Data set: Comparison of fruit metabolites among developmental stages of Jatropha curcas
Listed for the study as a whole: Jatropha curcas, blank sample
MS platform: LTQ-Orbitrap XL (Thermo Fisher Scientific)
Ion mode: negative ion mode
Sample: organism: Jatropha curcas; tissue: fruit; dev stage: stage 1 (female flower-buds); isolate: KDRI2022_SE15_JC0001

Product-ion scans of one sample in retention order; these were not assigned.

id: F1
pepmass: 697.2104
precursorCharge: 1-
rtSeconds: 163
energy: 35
peakList:
  207.077: 316
  212.923: 30
  304.163: 276
  347.764: 999
  348.884: 21
  449.453: 26
  493.984: 21
  561.581: 26
  582.192: 23
  592.967: 52
  619.187: 44
  651.321: 26
  652.268: 25

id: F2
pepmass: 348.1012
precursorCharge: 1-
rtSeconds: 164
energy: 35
peakList:
  207.057: 999
  304.038: 833

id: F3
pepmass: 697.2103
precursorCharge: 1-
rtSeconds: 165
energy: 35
peakList:
  207.086: 495
  304.133: 336
  347.781: 999
  369.241: 30
  416.201: 22
  464.324: 48
  515.565: 23
  538.288: 76
  550.108: 20
  592.730: 78
  618.955: 37
  650.582: 50
  679.447: 25

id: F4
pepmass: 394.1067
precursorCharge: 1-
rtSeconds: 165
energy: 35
peakList:
  172.977: 44
  265.142: 51
  348.089: 999
  373.936: 126

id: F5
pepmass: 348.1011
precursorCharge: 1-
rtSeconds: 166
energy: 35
peakList:
  207.168: 999
  304.093: 832

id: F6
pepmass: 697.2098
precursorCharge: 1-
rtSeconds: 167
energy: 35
peakList:
  207.135: 324
  304.196: 162
  347.836: 999
  349.118: 27
  352.107: 33
  515.238: 31
  541.189: 25
  593.010: 98
  619.066: 48
  653.426: 41
  662.974: 44

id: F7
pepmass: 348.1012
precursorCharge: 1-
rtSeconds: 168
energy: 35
peakList:
  207.072: 999
  304.064: 789

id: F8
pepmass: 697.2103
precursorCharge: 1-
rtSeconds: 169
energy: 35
peakList:
  207.118: 253
  287.332: 26
  304.199: 183
  347.924: 999
  448.685: 36
  522.719: 39
  541.168: 33
  593.075: 56
  619.239: 78
  638.158: 25
  652.414: 44
  653.419: 27

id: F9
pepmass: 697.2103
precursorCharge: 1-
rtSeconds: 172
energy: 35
peakList:
  206.929: 314
  270.127: 53
  304.142: 486
  329.789: 35
  346.374: 30
  347.332: 84
  347.963: 999
  538.118: 62
  575.082: 34
  582.077: 50
  592.977: 125
  619.083: 101
  638.662: 56
  679.162: 24

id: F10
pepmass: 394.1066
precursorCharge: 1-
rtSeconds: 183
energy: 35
peakList:
  347.978: 999

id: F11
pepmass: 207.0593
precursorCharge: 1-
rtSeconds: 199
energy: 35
peakList:
  74.040: 360
  161.089: 61
  163.097: 287
  173.172: 999
  189.029: 45

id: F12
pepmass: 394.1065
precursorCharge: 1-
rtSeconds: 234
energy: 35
peakList:
  347.760: 999

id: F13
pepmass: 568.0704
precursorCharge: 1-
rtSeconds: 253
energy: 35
peakList:
  207.129: 394
  219.057: 41
  304.176: 265
  347.805: 999
  348.930: 24
  523.818: 29

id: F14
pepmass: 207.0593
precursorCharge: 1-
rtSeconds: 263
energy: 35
peakList:
  74.034: 430
  134.121: 27
  161.135: 151
  163.031: 342
  173.136: 999
  189.088: 96

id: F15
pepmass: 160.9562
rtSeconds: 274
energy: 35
peakList:
  98.906: 21
  115.021: 22
  117.008: 211
  125.041: 999
  131.170: 48
  133.013: 43
  143.057: 27
  145.126: 52

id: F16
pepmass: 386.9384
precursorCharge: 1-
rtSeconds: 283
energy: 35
peakList:
  273.004: 999

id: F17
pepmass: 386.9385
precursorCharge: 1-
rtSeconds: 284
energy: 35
peakList:
  272.950: 999

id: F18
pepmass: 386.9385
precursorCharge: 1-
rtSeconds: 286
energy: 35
peakList:
  272.935: 999

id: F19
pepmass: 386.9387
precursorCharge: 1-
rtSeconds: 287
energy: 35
peakList:
  272.941: 999

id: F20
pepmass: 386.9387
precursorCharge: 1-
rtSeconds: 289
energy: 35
peakList:
  272.890: 999

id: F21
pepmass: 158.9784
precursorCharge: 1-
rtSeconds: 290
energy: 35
peakList:
  114.988: 999
  131.041: 68

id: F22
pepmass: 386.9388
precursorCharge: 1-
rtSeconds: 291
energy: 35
peakList:
  272.935: 999

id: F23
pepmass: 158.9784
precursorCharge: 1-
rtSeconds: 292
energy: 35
peakList:
  114.938: 999
  130.943: 65

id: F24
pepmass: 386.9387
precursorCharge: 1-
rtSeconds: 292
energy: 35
peakList:
  272.879: 999

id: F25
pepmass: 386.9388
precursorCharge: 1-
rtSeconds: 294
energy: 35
peakList:
  272.887: 999

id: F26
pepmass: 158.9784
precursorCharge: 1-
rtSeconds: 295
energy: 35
peakList:
  115.049: 999
  130.955: 69

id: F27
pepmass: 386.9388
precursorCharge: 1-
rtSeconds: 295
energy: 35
peakList:
  272.983: 999

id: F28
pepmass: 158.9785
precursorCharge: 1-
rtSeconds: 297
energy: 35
peakList:
  115.042: 999
  130.991: 72

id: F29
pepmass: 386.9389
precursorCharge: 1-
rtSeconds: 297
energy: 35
peakList:
  272.893: 999

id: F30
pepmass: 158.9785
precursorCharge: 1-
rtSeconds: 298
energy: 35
peakList:
  114.993: 999
  131.010: 71

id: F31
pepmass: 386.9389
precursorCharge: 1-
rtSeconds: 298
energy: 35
peakList:
  272.944: 999

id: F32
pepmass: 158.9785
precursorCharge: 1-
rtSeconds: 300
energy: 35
peakList:
  114.975: 999
  131.011: 69

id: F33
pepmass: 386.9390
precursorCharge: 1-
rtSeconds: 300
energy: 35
peakList:
  272.889: 999

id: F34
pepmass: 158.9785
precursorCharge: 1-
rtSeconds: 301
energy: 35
peakList:
  114.946: 999
  131.044: 65

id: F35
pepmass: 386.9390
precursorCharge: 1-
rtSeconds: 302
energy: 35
peakList:
  272.904: 999

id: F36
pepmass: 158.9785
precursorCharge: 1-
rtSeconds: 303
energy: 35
peakList:
  114.968: 999
  130.932: 70

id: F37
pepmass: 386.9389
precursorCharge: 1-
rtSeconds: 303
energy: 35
peakList:
  272.936: 999

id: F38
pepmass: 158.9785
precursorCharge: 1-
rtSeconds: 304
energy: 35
peakList:
  115.005: 999
  131.035: 75

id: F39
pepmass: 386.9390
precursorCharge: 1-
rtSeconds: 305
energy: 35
peakList:
  272.942: 999

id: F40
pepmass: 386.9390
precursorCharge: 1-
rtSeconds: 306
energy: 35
peakList:
  272.940: 999

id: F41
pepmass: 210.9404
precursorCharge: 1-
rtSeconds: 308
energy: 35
peakList:
  164.922: 999

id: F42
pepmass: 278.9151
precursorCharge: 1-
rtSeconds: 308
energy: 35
peakList:
  165.039: 22
  234.891: 999
  250.948: 96

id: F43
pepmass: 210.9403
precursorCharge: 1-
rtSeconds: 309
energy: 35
peakList:
  164.910: 999

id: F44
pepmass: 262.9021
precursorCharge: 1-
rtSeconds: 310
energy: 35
peakList:
  216.868: 999

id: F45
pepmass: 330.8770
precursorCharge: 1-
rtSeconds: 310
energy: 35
peakList:
  284.832: 999
  302.663: 46

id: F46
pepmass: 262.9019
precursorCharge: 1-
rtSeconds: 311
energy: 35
peakList:
  216.856: 999

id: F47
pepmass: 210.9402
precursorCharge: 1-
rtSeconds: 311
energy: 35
peakList:
  164.932: 999

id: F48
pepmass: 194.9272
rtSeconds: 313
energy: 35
peakList:
  96.957: 999

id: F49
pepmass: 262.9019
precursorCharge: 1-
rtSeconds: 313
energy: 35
peakList:
  216.887: 999

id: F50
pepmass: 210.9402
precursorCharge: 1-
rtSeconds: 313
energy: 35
peakList:
  164.999: 999

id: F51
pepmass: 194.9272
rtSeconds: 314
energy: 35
peakList:
  96.994: 999

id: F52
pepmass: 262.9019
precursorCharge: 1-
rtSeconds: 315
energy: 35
peakList:
  216.867: 999

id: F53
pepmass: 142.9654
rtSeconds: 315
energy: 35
peakList:
  97.046: 999

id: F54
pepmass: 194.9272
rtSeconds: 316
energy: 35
peakList:
  96.971: 999

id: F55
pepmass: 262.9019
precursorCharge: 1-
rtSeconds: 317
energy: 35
peakList:
  216.890: 999

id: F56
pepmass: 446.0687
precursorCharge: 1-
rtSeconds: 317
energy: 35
peakList:
  345.926: 270
  348.193: 685
  396.854: 999

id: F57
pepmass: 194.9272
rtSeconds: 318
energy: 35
peakList:
  96.941: 999

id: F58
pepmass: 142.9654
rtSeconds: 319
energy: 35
peakList:
  96.999: 999

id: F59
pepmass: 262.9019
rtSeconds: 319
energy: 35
peakList:
  216.944: 999

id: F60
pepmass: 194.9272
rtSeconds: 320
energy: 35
peakList:
  96.956: 999
